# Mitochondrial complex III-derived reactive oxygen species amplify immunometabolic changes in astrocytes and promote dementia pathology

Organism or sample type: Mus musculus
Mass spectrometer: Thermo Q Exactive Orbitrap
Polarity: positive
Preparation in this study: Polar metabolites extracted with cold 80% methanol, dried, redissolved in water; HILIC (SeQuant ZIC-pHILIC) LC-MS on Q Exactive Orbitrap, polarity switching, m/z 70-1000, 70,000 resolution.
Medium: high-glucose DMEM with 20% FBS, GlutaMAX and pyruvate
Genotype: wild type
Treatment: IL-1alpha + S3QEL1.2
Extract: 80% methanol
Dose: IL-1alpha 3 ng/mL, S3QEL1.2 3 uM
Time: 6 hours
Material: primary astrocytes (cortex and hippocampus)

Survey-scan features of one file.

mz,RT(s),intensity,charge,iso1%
83.060,20,2.6e6,-,-
83.060,27,2.7e6,-,-
83.060,39,2.8e6,-,-
83.060,44,2.7e6,-,-
81.045,50,1.4e6,-,-
81.045,62,1.3e6,-,-
81.045,77,1.4e6,-,-
81.045,92,1.4e6,-,-
553.389,101,1.5e6,1,34
83.060,102,5.7e6,-,-
531.407,103,2.0e7,1,34
589.460,103,3.7e6,1,37
680.479,103,1.0e6,1,47
663.453,103,8.1e5,1,47
654.331,103,5.6e5,1,40
721.506,103,5.2e5,1,52
391.284,104,8.8e6,1,26
794.604,105,1.2e6,1,54
790.536,105,1.1e6,1,50
792.551,105,1.1e6,1,45
149.023,105,9.0e5,1,5
564.428,105,6.1e5,1,32
190.050,105,5.9e5,1,13
856.583,105,5.6e5,1,52
808.583,107,1.7e7,1,49
782.568,107,1.6e7,1,49
810.598,107,1.2e7,1,48
806.568,107,5.6e6,1,56
834.599,107,3.3e6,1,48
836.614,107,2.8e6,1,50
780.552,107,2.6e6,1,53
768.551,107,2.4e6,1,42
750.541,107,2.0e6,1,49
832.583,107,1.9e6,1,49
766.536,107,1.7e6,1,56
764.521,107,1.2e6,1,51
766.573,107,1.2e6,1,45
724.526,107,1.1e6,1,50
752.556,107,1.0e6,1,38
756.552,107,9.6e5,1,57
804.552,107,8.8e5,1,39
792.588,107,8.8e5,1,62
748.526,107,7.6e5,1,53
768.588,107,7.5e5,-,-
774.542,107,7.4e5,1,49
86.951,107,6.9e5,-,-
89.841,107,6.7e5,-,-
776.556,107,6.6e5,1,43
760.583,108,3.0e7,1,46
522.161,108,2.6e7,1,31
732.552,108,1.3e7,1,47
758.568,108,6.2e6,1,48
786.599,108,5.9e6,1,49
706.537,108,2.9e6,1,42
730.537,108,2.1e6,1,45
746.568,108,1.9e6,1,43
84.508,108,1.3e6,-,-
794.567,108,1.2e6,1,52
718.537,108,8.2e5,1,45
704.522,108,8.2e5,1,44
754.536,108,7.0e5,1,57
830.567,108,6.6e5,1,45
740.521,108,6.5e5,1,50
772.584,108,6.4e5,1,53
836.544,108,6.1e5,-,-
84.619,108,5.8e5,-,-
81.393,108,5.3e5,-,-
84.506,108,5.1e5,-,-
858.598,108,5.1e5,1,62
788.614,109,2.5e6,1,42
796.582,109,9.7e5,1,40
720.553,109,9.1e5,1,48
774.598,109,8.0e5,1,52
74.096,109,7.3e5,-,-
734.568,110,7.2e6,1,45
904.589,110,6.6e5,1,48
744.552,110,6.2e5,1,46
838.558,110,5.4e5,1,44
580.213,114,1.9e6,1,33
731.605,114,1.0e6,1,39
701.558,114,5.6e5,1,37
703.573,115,3.3e6,1,46
414.284,115,8.5e5,-,-
158.154,120,1.9e6,1,10
83.060,122,5.8e6,-,-
448.341,124,6.5e5,1,35
426.357,126,2.5e6,1,29
564.358,127,5.8e5,1,23
524.371,128,3.3e6,1,30
546.355,128,5.7e5,1,36
400.341,130,2.7e6,-,-
522.355,132,4.5e6,1,29
544.339,132,1.6e6,1,33
476.306,132,7.4e5,1,22
398.326,133,1.6e6,1,25
520.337,133,8.2e5,1,27
432.280,133,6.6e5,1,20
401.345,134,7.0e5,-,-
518.321,134,5.8e5,1,30
480.344,134,5.5e5,1,30
496.339,137,9.3e6,1,26
388.253,137,5.6e5,1,18
494.323,138,1.5e6,1,25
372.310,138,9.5e5,1,26
83.060,139,5.7e6,-,-
370.295,140,6.8e5,1,20
468.308,148,5.1e5,1,24
81.045,158,1.5e6,-,-
114.091,158,1.4e6,1,7
195.122,159,9.0e5,1,7
83.060,162,5.1e6,-,-
226.180,173,5.6e5,1,14
244.190,175,8.7e5,1,16
151.096,175,8.5e5,1,5
83.060,176,4.9e6,-,-
247.166,177,1.4e6,1,13
79.021,180,1.1e6,-,-
81.017,186,3.7e6,-,-
80.020,188,9.5e5,-,-
79.021,191,1.5e8,-,-
157.035,195,2.5e6,1,5
80.020,195,1.6e6,-,-
79.021,196,1.8e8,1,0
120.048,196,9.0e6,1,5
80.024,196,4.5e6,1,11
124.087,198,5.6e5,-,-
114.091,201,1.1e6,-,-
81.017,204,7.4e6,-,-
123.055,205,3.1e7,1,7
114.091,207,1.1e6,-,-
79.019,208,8.6e5,-,-
79.024,209,7.5e5,-,-
124.087,213,7.2e5,-,-
81.017,214,3.4e6,-,-
83.060,214,2.9e6,-,-
114.091,217,9.8e5,-,-
79.021,221,4.8e7,-,-
114.091,223,9.9e5,-,-
83.060,235,3.8e6,-,-
81.045,241,1.4e6,-,-
152.070,241,6.5e5,-,-
170.081,242,9.1e6,-,-
165.051,246,1.1e6,-,-
83.060,249,4.4e6,-,-
170.081,251,1.6e7,1,9
152.070,251,1.4e6,1,9
79.021,255,8.3e6,-,-
83.060,256,4.2e6,-,-
81.045,256,1.5e6,-,-
79.021,258,9.2e6,-,-
83.060,267,4.4e6,-,-
355.063,267,2.4e6,1,20
246.170,273,2.2e6,1,14
124.087,278,7.8e5,-,-
247.166,278,6.9e5,-,-
123.055,283,7.6e5,-,-
83.060,285,3.7e6,-,-
130.159,286,5.6e6,1,0
131.162,286,5.1e5,1,4
79.021,294,3.8e6,-,-
83.060,294,3.7e6,-,-
81.045,295,1.3e6,-,-
83.060,307,3.8e6,-,-
232.154,310,4.7e6,1,12
81.045,317,1.4e6,-,-
79.021,318,2.9e6,-,-
83.060,319,3.5e6,-,-
200.103,329,6.8e5,1,8
222.085,329,5.4e5,1,8
79.021,334,2.5e6,-,-
79.021,338,2.4e6,-,-
114.066,343,4.9e7,1,0
227.125,343,5.4e6,1,9
83.060,343,3.4e6,-,-
136.048,343,2.7e6,1,4
115.069,343,2.3e6,1,2
115.063,343,5.6e5,1,5
249.107,343,5.1e5,1,8
172.119,345,1.8e6,1,7
146.117,356,1.2e6,1,7
83.060,358,3.9e6,-,-
218.138,359,7.7e6,1,11
158.117,362,6.5e6,1,9
216.170,362,7.9e5,1,10
114.091,368,8.6e5,-,-
189.073,370,1.7e6,1,6
229.154,371,6.2e5,1,11
83.060,374,3.6e6,-,-
83.060,376,4.1e6,-,-
137.046,380,5.6e6,1,6
159.028,380,2.1e6,1,6
200.054,382,5.2e5,1,8
79.021,383,1.7e6,-,-
203.062,386,7.8e5,1,12
184.056,388,7.8e5,1,12
225.083,388,5.5e5,1,12
81.045,391,1.3e6,-,-
144.102,395,2.2e6,1,8
262.164,396,1.3e6,1,13
165.051,397,4.2e6,-,-
